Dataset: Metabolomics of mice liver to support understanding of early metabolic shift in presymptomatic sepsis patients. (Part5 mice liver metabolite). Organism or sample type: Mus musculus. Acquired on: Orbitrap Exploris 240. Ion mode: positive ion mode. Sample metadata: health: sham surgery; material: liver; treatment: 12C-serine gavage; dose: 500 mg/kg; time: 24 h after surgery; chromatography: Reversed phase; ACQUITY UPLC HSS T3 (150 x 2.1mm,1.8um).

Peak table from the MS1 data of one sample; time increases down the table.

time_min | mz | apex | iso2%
6.25 | 443.292 | 6.2e4 | -
6.26 | 217.155 | 5.8e5 | -
6.26 | 372.186 | 3.5e5 | -
6.26 | 187.144 | 1.6e5 | -
6.26 | 170.117 | 1.0e5 | -
6.28 | 209.138 | 4.0e5 | -
6.28 | 147.076 | 1.1e5 | -
6.28 | 114.066 | 8.5e4 | -
6.28 | 508.272 | 7.8e4 | -
6.28 | 69.070 | 6.2e4 | -
6.29 | 263.139 | 2.3e5 | -
6.29 | 281.113 | 1.9e5 | -
6.30 | 690.990 | 6.1e5 | -
6.30 | 862.983 | 6.0e5 | -
6.30 | 430.266 | 5.1e5 | -
6.30 | 690.388 | 4.8e5 | -
6.30 | 575.825 | 3.9e5 | -
6.30 | 575.658 | 3.8e5 | -
6.30 | 691.190 | 3.5e5 | -
6.30 | 862.733 | 3.2e5 | -
6.30 | 575.491 | 2.1e5 | -
6.30 | 576.159 | 1.5e5 | -
6.30 | 701.372 | 1.4e5 | -
6.30 | 701.573 | 1.2e5 | -
6.30 | 695.185 | 1.1e5 | -
6.30 | 694.985 | 1.1e5 | -
6.30 | 122.096 | 9.7e4 | -
6.30 | 701.773 | 9.4e4 | -
6.30 | 275.160 | 9.1e4 | -
6.30 | 584.644 | 7.9e4 | -
6.30 | 584.811 | 7.9e4 | -
6.31 | 358.207 | 6.1e5 | -
6.31 | 227.175 | 3.3e5 | -
6.31 | 294.861 | 2.3e5 | -
6.31 | 302.207 | 1.9e5 | -
6.31 | 330.212 | 1.7e5 | -
6.31 | 341.181 | 1.3e5 | -
6.31 | 371.193 | 1.2e5 | -
6.31 | 324.190 | 1.1e5 | -
6.32 | 217.155 | 6.2e5 | -
6.32 | 267.134 | 3.1e5 | -
6.32 | 169.086 | 2.7e5 | -
6.32 | 253.152 | 1.9e5 | -
6.32 | 704.997 | 1.4e5 | -
6.32 | 187.096 | 1.3e5 | -
6.32 | 204.123 | 1.2e5 | -
6.32 | 267.144 | 7.7e4 | -
6.33 | 183.102 | 3.9e5 | -
6.33 | 601.854 | 1.7e5 | -
6.33 | 592.841 | 1.4e5 | -
6.33 | 199.144 | 1.3e5 | -
6.33 | 109.065 | 1.1e5 | -
6.33 | 284.170 | 1.0e5 | -
6.33 | 152.020 | 9.9e4 | -
6.33 | 266.147 | 8.3e4 | -
6.33 | 379.712 | 7.8e4 | -
6.34 | 237.123 | 7.0e5 | -
6.34 | 259.105 | 2.6e5 | -
6.34 | 239.137 | 2.4e5 | -
6.34 | 278.186 | 1.7e5 | -
6.34 | 120.081 | 1.3e5 | -
6.36 | 418.265 | 2.2e5 | -
6.36 | 172.133 | 1.8e5 | -
6.36 | 696.371 | 1.4e5 | -
6.36 | 225.110 | 1.3e5 | -
6.36 | 436.237 | 1.3e5 | -
6.36 | 726.893 | 1.0e5 | -
6.36 | 659.382 | 8.7e4 | -
6.36 | 452.255 | 7.1e4 | -
6.37 | 503.325 | 2.7e5 | 33
6.37 | 537.327 | 2.5e5 | -
6.37 | 252.166 | 2.0e5 | -
6.37 | 627.590 | 1.5e5 | -
6.37 | 627.339 | 1.1e5 | -
6.37 | 287.081 | 7.5e4 | -
6.38 | 253.164 | 4.1e5 | -
6.38 | 416.213 | 3.4e5 | -
6.38 | 265.155 | 2.2e5 | -
6.38 | 416.228 | 6.9e4 | -
6.39 | 188.152 | 1.8e5 | -
6.39 | 102.091 | 1.3e5 | -
6.39 | 283.213 | 1.1e5 | -
6.39 | 540.663 | 9.0e4 | -
6.39 | 717.349 | 8.1e4 | -
6.40 | 197.128 | 6.5e4 | -
6.41 | 120.081 | 7.2e5 | -
6.41 | 149.074 | 2.8e5 | -
6.41 | 487.266 | 1.6e5 | -
6.41 | 261.126 | 1.6e5 | -
6.41 | 278.233 | 1.4e5 | -
6.41 | 163.075 | 8.6e4 | -
6.42 | 402.233 | 6.8e5 | -
6.42 | 306.145 | 1.9e5 | -
6.42 | 418.753 | 1.3e5 | -
6.42 | 211.144 | 8.5e4 | -
6.44 | 358.222 | 1.8e5 | -
6.44 | 374.239 | 1.4e5 | -
6.44 | 207.099 | 6.2e4 | -
6.45 | 295.165 | 4.3e5 | -
6.45 | 105.033 | 2.8e5 | -
6.45 | 180.066 | 2.7e5 | -
6.45 | 390.202 | 2.2e5 | -
6.45 | 160.097 | 1.0e5 | -
6.46 | 202.107 | 2.2e5 | -
6.46 | 202.180 | 2.2e5 | -
6.46 | 156.102 | 2.1e5 | -
6.46 | 216.123 | 1.9e5 | -
6.46 | 272.090 | 1.9e5 | -
6.46 | 260.130 | 1.5e5 | -
6.46 | 462.291 | 1.1e5 | -
6.46 | 76.039 | 1.1e5 | -
6.46 | 270.191 | 8.3e4 | -
6.46 | 179.128 | 7.2e4 | -
6.46 | 174.112 | 6.8e4 | -
6.46 | 724.378 | 6.3e4 | -
6.47 | 583.377 | 2.6e5 | -
6.47 | 389.588 | 1.7e5 | -
6.47 | 658.359 | 1.4e5 | -
6.47 | 733.902 | 1.1e5 | -
6.47 | 678.361 | 8.0e4 | -
6.48 | 245.186 | 7.3e5 | -
6.48 | 371.228 | 6.0e5 | -
6.48 | 328.197 | 2.0e5 | -
6.48 | 276.134 | 1.9e5 | -
6.48 | 249.127 | 1.9e5 | -
6.48 | 460.239 | 1.6e5 | -
6.48 | 222.149 | 1.4e5 | -
6.48 | 784.083 | 9.1e4 | -
6.48 | 711.400 | 8.8e4 | -
6.49 | 530.319 | 2.0e5 | -
6.49 | 536.299 | 1.2e5 | -
6.49 | 409.242 | 1.0e5 | -
6.50 | 263.142 | 6.4e5 | -
6.50 | 430.244 | 3.2e5 | -
6.50 | 387.260 | 1.8e5 | -
6.50 | 762.415 | 1.7e5 | -
6.50 | 378.734 | 1.2e5 | -
6.50 | 209.165 | 6.7e4 | -
6.50 | 218.139 | 6.7e4 | -
6.52 | 295.165 | 2.5e5 | -
6.52 | 414.249 | 1.6e5 | -
6.52 | 675.881 | 7.4e4 | -
6.53 | 526.961 | 4.4e5 | -
6.53 | 446.260 | 4.3e5 | -
6.53 | 243.170 | 2.8e5 | -
6.53 | 297.191 | 1.5e5 | -
6.53 | 314.217 | 1.4e5 | -
6.53 | 160.133 | 1.0e5 | -
6.53 | 166.086 | 8.1e4 | -
6.53 | 191.128 | 7.5e4 | -
6.53 | 789.937 | 6.2e4 | -
6.54 | 673.358 | 2.7e5 | -
6.54 | 297.127 | 1.4e5 | -
6.54 | 99.044 | 1.3e5 | -
6.54 | 578.952 | 1.3e5 | -
6.54 | 601.288 | 1.2e5 | -
6.54 | 486.256 | 9.0e4 | -
6.54 | 702.373 | 8.4e4 | -
6.54 | 157.086 | 6.9e4 | -
6.54 | 684.350 | 6.3e4 | -
6.55 | 372.202 | 3.5e5 | -
6.55 | 195.088 | 1.9e5 | -
6.55 | 418.265 | 1.5e5 | -
6.55 | 213.073 | 9.9e4 | -
6.56 | 252.166 | 4.0e5 | -
6.56 | 503.325 | 3.4e5 | 31
6.56 | 782.932 | 2.2e5 | -
6.56 | 253.164 | 1.8e5 | -
6.56 | 504.265 | 1.3e5 | -
6.56 | 115.037 | 8.3e4 | -
6.56 | 285.124 | 7.4e4 | -
6.57 | 231.170 | 4.2e5 | -
6.57 | 251.139 | 3.4e5 | -
6.57 | 304.165 | 2.5e5 | -
6.57 | 223.154 | 2.4e5 | -
6.57 | 781.905 | 7.8e4 | -
6.58 | 243.170 | 2.7e5 | -
6.58 | 415.253 | 9.4e4 | -
6.59 | 797.400 | 3.3e5 | -
6.59 | 372.223 | 2.1e5 | -
6.59 | 86.096 | 1.9e5 | -
6.59 | 664.334 | 1.8e5 | -
6.59 | 664.167 | 1.7e5 | -
6.59 | 472.325 | 1.3e5 | -
6.59 | 664.668 | 1.1e5 | -
6.59 | 177.091 | 7.0e4 | -
6.61 | 797.000 | 5.7e5 | -
6.61 | 796.799 | 5.3e5 | -
6.61 | 331.989 | 5.2e5 | -
6.61 | 797.200 | 4.4e5 | -
6.61 | 490.286 | 3.3e5 | -
6.61 | 274.176 | 3.1e5 | -
6.61 | 225.160 | 2.5e5 | -
6.61 | 796.599 | 2.4e5 | -
6.61 | 742.381 | 1.8e5 | -
6.61 | 497.480 | 1.5e5 | -
6.61 | 742.214 | 1.2e5 | -
6.61 | 336.192 | 1.1e5 | -
6.61 | 257.150 | 1.1e5 | -
6.61 | 358.174 | 1.0e5 | -
6.61 | 312.165 | 9.7e4 | -
6.61 | 607.369 | 9.7e4 | -
6.61 | 807.579 | 6.6e4 | -
6.62 | 561.800 | 3.2e5 | -
6.62 | 413.755 | 2.0e5 | -
6.62 | 617.814 | 1.4e5 | -
6.62 | 449.441 | 1.2e5 | -
6.62 | 363.249 | 9.3e4 | -
6.62 | 99.080 | 6.4e4 | -
6.62 | 209.078 | 6.0e4 | -
6.63 | 747.729 | 4.3e5 | -
6.63 | 233.149 | 3.7e5 | -
6.63 | 316.223 | 3.2e5 | -
6.63 | 449.241 | 1.8e5 | -
6.63 | 187.096 | 1.8e5 | -
6.63 | 449.040 | 1.8e5 | -
6.63 | 515.316 | 1.6e5 | -
6.63 | 213.160 | 1.4e5 | -
6.63 | 462.291 | 1.3e5 | -
6.63 | 314.175 | 1.2e5 | -
6.63 | 111.080 | 1.1e5 | -
6.63 | 568.346 | 8.1e4 | -
6.63 | 394.257 | 6.7e4 | -
6.64 | 334.222 | 3.2e5 | -
6.64 | 799.803 | 3.1e5 | -
6.64 | 262.165 | 2.9e5 | -
6.64 | 800.003 | 2.6e5 | -
6.64 | 799.602 | 2.4e5 | -
6.64 | 377.146 | 2.1e5 | -
6.64 | 509.284 | 1.6e5 | -
6.64 | 800.204 | 1.4e5 | -
6.64 | 744.550 | 1.1e5 | -
6.64 | 358.244 | 1.0e5 | -
6.64 | 799.401 | 9.8e4 | -
6.64 | 831.414 | 6.3e4 | -
6.65 | 199.126 | 2.1e5 | -
6.65 | 675.721 | 2.1e5 | -
6.65 | 328.223 | 2.0e5 | -
6.65 | 608.296 | 1.7e5 | -
6.65 | 578.358 | 1.6e5 | -
6.65 | 350.254 | 1.3e5 | -
6.65 | 212.118 | 1.3e5 | -
6.65 | 961.735 | 8.1e4 | -
6.65 | 70.065 | 6.8e4 | -
6.66 | 483.762 | 5.9e5 | -
6.66 | 599.980 | 2.4e5 | -
6.66 | 853.475 | 2.2e5 | -
6.66 | 225.121 | 2.0e5 | -
6.66 | 338.205 | 2.0e5 | -
6.66 | 160.133 | 1.6e5 | -
6.66 | 142.123 | 1.3e5 | -
6.66 | 604.985 | 1.1e5 | -
6.66 | 569.321 | 7.6e4 | -
6.67 | 444.255 | 5.2e5 | -
6.67 | 534.312 | 2.7e5 | -
6.67 | 715.924 | 2.5e5 | -
6.67 | 198.160 | 2.4e5 | -
6.67 | 253.116 | 1.7e5 | -
6.67 | 186.112 | 1.3e5 | -
6.67 | 639.400 | 1.2e5 | -
6.67 | 828.960 | 1.1e5 | -
6.67 | 766.609 | 7.3e4 | -
6.69 | 564.803 | 6.9e5 | -
6.69 | 239.137 | 6.7e5 | -
6.69 | 564.552 | 6.5e5 | -
6.69 | 219.113 | 3.6e5 | -
6.69 | 146.118 | 3.4e5 | -
6.69 | 752.401 | 3.0e5 | -
6.69 | 416.249 | 2.3e5 | -
6.69 | 208.133 | 1.0e5 | -
6.69 | 742.053 | 7.5e4 | -
6.70 | 267.134 | 7.0e5 | -
6.70 | 224.084 | 5.4e5 | -
6.70 | 289.116 | 3.3e5 | -
6.70 | 263.139 | 2.0e5 | -
6.70 | 297.127 | 1.9e5 | -
6.70 | 375.130 | 1.5e5 | -
6.70 | 223.107 | 1.4e5 | -
6.70 | 483.647 | 1.2e5 | -
6.70 | 207.057 | 9.6e4 | -
6.70 | 185.128 | 7.5e4 | -
6.71 | 659.860 | 4.9e5 | -
6.71 | 267.180 | 3.2e5 | -
6.71 | 360.195 | 2.4e5 | -
6.71 | 165.091 | 1.8e5 | -
6.71 | 412.210 | 1.1e5 | -
6.71 | 506.317 | 1.0e5 | -
6.71 | 148.039 | 8.7e4 | -
6.72 | 167.107 | 3.5e5 | -
6.72 | 247.165 | 3.2e5 | -
6.72 | 73.065 | 2.2e5 | -
6.72 | 257.150 | 1.6e5 | -
6.72 | 275.160 | 1.1e5 | -
6.72 | 149.117 | 8.8e4 | -
6.73 | 275.113 | 6.7e5 | -
6.73 | 186.149 | 5.5e5 | -
6.73 | 393.755 | 1.9e5 | -
6.73 | 578.339 | 1.6e5 | -
6.73 | 679.397 | 1.1e5 | -
6.73 | 129.091 | 1.0e5 | -
6.73 | 552.826 | 1.0e5 | -
6.73 | 552.575 | 9.6e4 | -
6.73 | 394.754 | 7.9e4 | -
6.73 | 83.085 | 7.8e4 | -
6.73 | 937.810 | 7.0e4 | -
6.73 | 331.079 | 6.6e4 | -
6.74 | 357.215 | 5.2e5 | -
6.74 | 306.191 | 3.4e5 | -
6.74 | 713.422 | 2.8e5 | -
6.74 | 143.107 | 2.2e5 | -
6.74 | 594.001 | 1.2e5 | -
6.74 | 194.025 | 1.1e5 | -
6.75 | 273.121 | 6.2e5 | -
6.75 | 340.259 | 6.1e5 | -
6.75 | 206.154 | 4.4e5 | -
6.75 | 123.117 | 3.5e5 | -
6.75 | 310.150 | 3.1e5 | -
6.75 | 132.102 | 2.5e5 | -
6.75 | 180.102 | 2.5e5 | -
6.75 | 209.115 | 2.1e5 | -
6.75 | 720.376 | 1.9e5 | -
6.75 | 710.439 | 1.4e5 | -
6.75 | 169.122 | 1.2e5 | -
6.75 | 271.115 | 8.7e4 | -
6.75 | 243.170 | 7.0e4 | -
6.76 | 588.018 | 7.3e5 | -
6.76 | 519.720 | 5.5e5 | -
6.76 | 117.091 | 2.2e5 | -
6.76 | 588.995 | 2.1e5 | -
6.76 | 460.275 | 2.0e5 | -
6.76 | 634.682 | 1.9e5 | -
6.76 | 293.123 | 1.8e5 | -
6.76 | 498.628 | 9.0e4 | -
6.77 | 315.105 | 5.1e5 | -
6.77 | 233.102 | 3.8e5 | -
6.77 | 281.150 | 3.6e5 | -
6.77 | 550.340 | 1.3e5 | -
6.77 | 782.955 | 9.1e4 | -
6.77 | 782.810 | 7.5e4 | -
6.79 | 346.324 | 1.9e5 | -
6.79 | 652.016 | 1.7e5 | -
6.79 | 311.686 | 1.0e5 | -
6.79 | 402.269 | 8.3e4 | -
6.79 | 298.877 | 6.0e4 | -
6.80 | 193.143 | 4.8e5 | -
6.80 | 215.125 | 2.8e5 | -
6.80 | 306.145 | 2.8e5 | -
6.80 | 592.690 | 2.8e5 | -
6.80 | 666.867 | 2.3e5 | -
6.80 | 640.328 | 1.0e5 | -
6.80 | 831.930 | 9.7e4 | -
6.80 | 654.849 | 8.4e4 | -
6.80 | 139.123 | 7.1e4 | -
6.80 | 714.727 | 6.5e4 | -
6.81 | 277.157 | 4.2e5 | -
6.81 | 832.429 | 1.9e5 | -
6.81 | 88.022 | 1.9e5 | -
6.81 | 188.093 | 1.8e5 | -
6.81 | 832.180 | 1.8e5 | -
6.81 | 739.829 | 1.8e5 | -
6.81 | 330.239 | 1.6e5 | -
6.81 | 311.207 | 1.4e5 | -
6.81 | 328.233 | 1.3e5 | -
6.81 | 832.053 | 1.2e5 | -
6.81 | 297.217 | 1.1e5 | -
6.81 | 834.058 | 7.8e4 | -
6.81 | 299.139 | 6.8e4 | -
6.82 | 628.785 | 3.3e5 | -
6.82 | 681.705 | 2.9e5 | -
6.82 | 739.718 | 1.6e5 | -
6.82 | 839.473 | 1.5e5 | -
6.82 | 350.218 | 1.5e5 | -
6.82 | 127.075 | 1.1e5 | -
6.82 | 533.648 | 1.1e5 | -
6.82 | 131.052 | 9.6e4 | -
6.82 | 833.932 | 8.5e4 | -
6.83 | 249.127 | 4.6e5 | -
6.83 | 495.821 | 2.6e5 | -
6.83 | 304.696 | 2.1e5 | -
6.83 | 556.801 | 2.1e5 | -
6.83 | 714.900 | 1.0e5 | -
6.83 | 805.734 | 8.9e4 | -
6.83 | 184.133 | 8.5e4 | -
6.83 | 97.101 | 7.5e4 | -
6.83 | 773.427 | 6.9e4 | -
6.83 | 143.070 | 6.4e4 | -
6.84 | 188.128 | 6.9e5 | -
6.84 | 153.091 | 2.8e5 | -
6.84 | 152.107 | 2.5e5 | -
6.84 | 125.096 | 2.1e5 | -
6.84 | 202.144 | 2.1e5 | -
6.84 | 142.123 | 1.6e5 | -
6.84 | 135.080 | 1.5e5 | -
6.84 | 803.876 | 1.4e5 | -
6.84 | 301.152 | 1.2e5 | -
6.84 | 683.351 | 1.1e5 | -
6.84 | 803.731 | 1.1e5 | -
6.84 | 203.128 | 1.0e5 | -
6.84 | 182.118 | 7.6e4 | -
6.85 | 515.737 | 4.0e5 | -
